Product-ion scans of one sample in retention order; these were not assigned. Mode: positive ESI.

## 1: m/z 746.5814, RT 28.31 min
strong (>30%): 184.0736
medium (5-30%): 311.2596 313.2749 549.4897
weak (<5%): 185.0775 285.2438 314.2785 550.4919

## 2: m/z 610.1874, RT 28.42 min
strong (>30%): 325.3221 327.3377 355.0709 356.0710 563.5525
medium (5-30%): 149.0453 221.0849 239.0963 281.0530 285.0096 299.0630 310.3122 357.0690 564.5583

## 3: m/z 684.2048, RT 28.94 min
strong (>30%): 221.0846 225.0434 239.0956 341.0187 355.0703 359.0295 429.0901
medium (5-30%): 149.0455 207.0330 299.0630 342.0197 356.0721 360.0296 430.0900

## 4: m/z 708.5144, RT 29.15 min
strong (>30%): 551.3305 607.3937 608.3970 663.4568
medium (5-30%): 495.2679 496.2717 552.3344 609.4006 664.4589
weak (<5%): 553.3368 665.4622

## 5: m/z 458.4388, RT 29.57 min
strong (>30%): 413.3793 414.3817
medium (5-30%): 97.0645 109.0647 395.3711
weak (<5%): 415.3864

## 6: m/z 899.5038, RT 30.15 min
strong (>30%): 561.2516 621.2733 622.2775 639.2809
medium (5-30%): 562.2549 589.2474 590.2490 623.2825 640.2885
weak (<5%): 563.2608 641.2913

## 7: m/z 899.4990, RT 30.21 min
strong (>30%): 561.2505 621.2734 622.2747 639.2838
medium (5-30%): 562.2529 589.2447 590.2503 623.2782 640.2869
weak (<5%): 641.2889

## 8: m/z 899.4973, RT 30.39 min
strong (>30%): 621.2725 622.2770 639.2842
medium (5-30%): 561.2509 562.2554 589.2462 590.2490 623.2820 640.2866 881.4894 882.4937
weak (<5%): 475.2127 607.2552 641.2903

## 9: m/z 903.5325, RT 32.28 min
strong (>30%): 621.2736 622.2767 639.2847 640.2879
medium (5-30%): 561.2519 562.2581 589.2452 590.2440 623.2747 641.2840 885.5232 886.5242
weak (<5%): 607.2568

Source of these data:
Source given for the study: freshwater phytoplankton environmental sample
Acquired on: impact
Study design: Phytoplankton and cyanopeptide profiles were studied in three hypertrophic fishponds sampled monthly from April to September. Plankton-net biomass extracts were analysed by LC-MS/MS and GNPS molecular networking.
Material: plankton net biomass from pond surface water
Method: C18 reversed-phase, ESI positive, Bruker Impact HD QTOF
Setting: eutrophic fishpond
Extract: 75% methanol in water
Title: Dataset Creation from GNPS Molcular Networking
